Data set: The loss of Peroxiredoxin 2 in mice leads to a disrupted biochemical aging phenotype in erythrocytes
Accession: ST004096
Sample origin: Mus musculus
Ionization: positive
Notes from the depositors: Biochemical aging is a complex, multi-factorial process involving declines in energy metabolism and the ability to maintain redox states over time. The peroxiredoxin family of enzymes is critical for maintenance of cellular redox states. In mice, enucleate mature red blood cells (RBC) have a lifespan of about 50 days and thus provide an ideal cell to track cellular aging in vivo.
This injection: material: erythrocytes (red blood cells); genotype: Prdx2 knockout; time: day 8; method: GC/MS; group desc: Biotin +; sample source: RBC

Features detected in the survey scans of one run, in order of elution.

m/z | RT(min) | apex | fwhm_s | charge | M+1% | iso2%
143.1 | 5.01 | 9.6e4 | 2 | - | - | -
203.2 | 5.01 | 8.8e4 | 1 | - | - | -
129.3 | 5.01 | 8.4e4 | 2 | - | - | -
58.1 | 5.01 | 8.0e4 | 2 | - | - | -
189.1 | 5.01 | 7.8e4 | 3 | - | - | -
113.9 | 5.01 | 6.6e4 | 1 | - | - | -
84.1 | 5.01 | 6.4e4 | 5 | - | - | -
144.7 | 5.02 | 8.4e4 | 1 | - | - | -
355.2 | 5.02 | 1.1e5 | 2 | - | - | -
209.2 | 5.03 | 8.8e4 | 2 | 1 | 23 | -
205.9 | 5.03 | 7.2e4 | 1 | - | - | -
268.1 | 5.03 | 6.6e4 | 2 | - | - | -
356.1 | 5.03 | 6.2e4 | 1 | - | - | -
267.1 | 5.03 | 1.8e5 | 2 | - | - | -
216.2 | 5.04 | 6.7e4 | 1 | - | - | -
190.2 | 5.04 | 8.4e4 | 3 | - | - | -
206.4 | 5.05 | 1.2e5 | 2 | - | - | -
76.0 | 5.06 | 1.1e5 | 3 | - | - | -
190.9 | 5.07 | 1.2e5 | 4 | - | - | -
96.1 | 5.07 | 6.9e4 | 5 | - | - | -
280.9 | 5.07 | 1.0e5 | 1 | - | - | -
157.0 | 5.08 | 5.9e4 | 2 | - | - | -
159.2 | 5.08 | 1.7e5 | 1 | - | - | -
186.2 | 5.08 | 1.2e5 | 1 | - | - | -
100.2 | 5.08 | 9.0e4 | 2 | - | - | -
117.0 | 5.08 | 7.5e4 | 1 | - | - | -
55.0 | 5.08 | 6.8e4 | 2 | - | - | -
102.2 | 5.08 | 6.5e4 | 1 | - | - | -
57.2 | 5.08 | 6.0e4 | 2 | - | - | -
99.8 | 5.09 | 8.8e4 | 3 | - | - | -
131.1 | 5.09 | 9.0e4 | 2 | - | - | -
86.2 | 5.10 | 2.0e5 | 1 | - | - | -
216.2 | 5.10 | 1.8e5 | 1 | - | - | -
133.0 | 5.10 | 1.5e5 | 2 | 1 | 16 | 23
231.4 | 5.10 | 1.1e5 | 1 | - | - | -
85.8 | 5.10 | 1.0e5 | 2 | - | - | -
58.2 | 5.10 | 6.8e4 | 2 | - | - | -
189.2 | 5.10 | 5.9e4 | 2 | - | - | -
132.1 | 5.10 | 5.7e4 | 2 | - | - | -
69.0 | 5.11 | 1.8e5 | 5 | - | - | -
59.1 | 5.11 | 1.0e5 | 3 | - | - | -
230.9 | 5.11 | 7.3e4 | 1 | - | - | -
119.9 | 5.11 | 6.7e4 | 4 | - | - | -
71.2 | 5.11 | 6.1e4 | 3 | - | - | -
209.2 | 5.12 | 8.2e4 | 5 | - | - | -
267.1 | 5.12 | 1.5e5 | 1 | - | - | -
204.2 | 5.12 | 7.6e4 | 1 | - | - | -
355.2 | 5.12 | 7.3e4 | 1 | - | - | -
66.1 | 5.12 | 7.2e4 | 4 | - | - | -
206.1 | 5.12 | 5.7e4 | 2 | - | - | -
193.2 | 5.13 | 1.1e5 | 1 | - | - | -
221.2 | 5.13 | 6.8e4 | 1 | - | - | -
146.2 | 5.13 | 1.1e5 | 2 | - | - | -
190.5 | 5.13 | 8.7e4 | 3 | - | - | -
56.1 | 5.13 | 7.3e4 | 2 | - | - | -
206.6 | 5.16 | 1.7e5 | 1 | - | - | -
134.2 | 5.18 | 6.3e4 | 1 | - | - | -
188.0 | 5.18 | 1.3e5 | 4 | - | - | -
146.1 | 5.20 | 7.1e4 | 2 | - | - | -
205.5 | 5.20 | 5.9e4 | 1 | - | - | -
71.4 | 5.21 | 7.0e4 | 2 | - | - | -
86.1 | 5.21 | 6.8e4 | 3 | - | - | -
116.0 | 5.21 | 6.4e4 | 2 | - | - | -
146.6 | 5.21 | 1.7e5 | 3 | - | - | -
76.1 | 5.21 | 1.2e5 | 7 | - | - | -
206.4 | 5.21 | 9.1e4 | 4 | - | - | -
241.1 | 5.21 | 7.6e4 | 2 | - | - | -
219.0 | 5.21 | 6.1e4 | 2 | - | - | -
96.1 | 5.21 | 6.0e4 | 1 | - | - | -
192.2 | 5.22 | 2.4e5 | 2 | - | - | -
242.1 | 5.22 | 2.1e5 | 1 | - | - | -
100.1 | 5.22 | 1.5e5 | 1 | - | - | -
170.0 | 5.22 | 7.4e4 | 3 | - | - | -
193.1 | 5.23 | 9.6e4 | 2 | - | - | -
190.4 | 5.24 | 6.9e4 | 2 | - | - | -
117.1 | 5.25 | 1.3e5 | 1 | - | - | -
66.1 | 5.25 | 7.1e4 | 4 | - | - | -
282.2 | 5.26 | 7.1e4 | 2 | - | - | -
193.1 | 5.27 | 7.9e4 | 2 | - | - | -
86.0 | 5.27 | 6.8e4 | 1 | - | - | -
179.1 | 5.28 | 7.6e4 | 1 | - | - | -
96.1 | 5.28 | 7.3e4 | 2 | - | - | -
282.1 | 5.31 | 1.3e5 | 1 | - | - | -
206.2 | 5.31 | 9.3e4 | 3 | - | - | -
216.2 | 5.31 | 1.4e5 | 2 | - | - | -
265.1 | 5.31 | 6.6e4 | 2 | - | - | -
149.1 | 5.31 | 2.4e5 | 1 | - | - | -
72.2 | 5.31 | 1.9e5 | 4 | - | - | -
59.1 | 5.31 | 1.2e5 | 2 | - | - | -
217.2 | 5.31 | 6.8e4 | 2 | - | - | -
189.2 | 5.31 | 6.1e4 | 2 | - | - | -
188.1 | 5.32 | 2.5e5 | 2 | - | - | -
89.1 | 5.32 | 2.1e5 | 1 | - | - | -
133.1 | 5.32 | 1.7e5 | 2 | - | - | -
146.2 | 5.32 | 1.7e5 | 1 | - | - | -
79.1 | 5.32 | 1.7e5 | 1 | 1 | 11 | 17
51.1 | 5.32 | 1.6e5 | 1 | - | - | -
104.1 | 5.32 | 1.3e5 | 1 | - | - | -
119.2 | 5.32 | 1.2e5 | 1 | - | - | -
145.4 | 5.32 | 1.1e5 | 2 | - | - | -
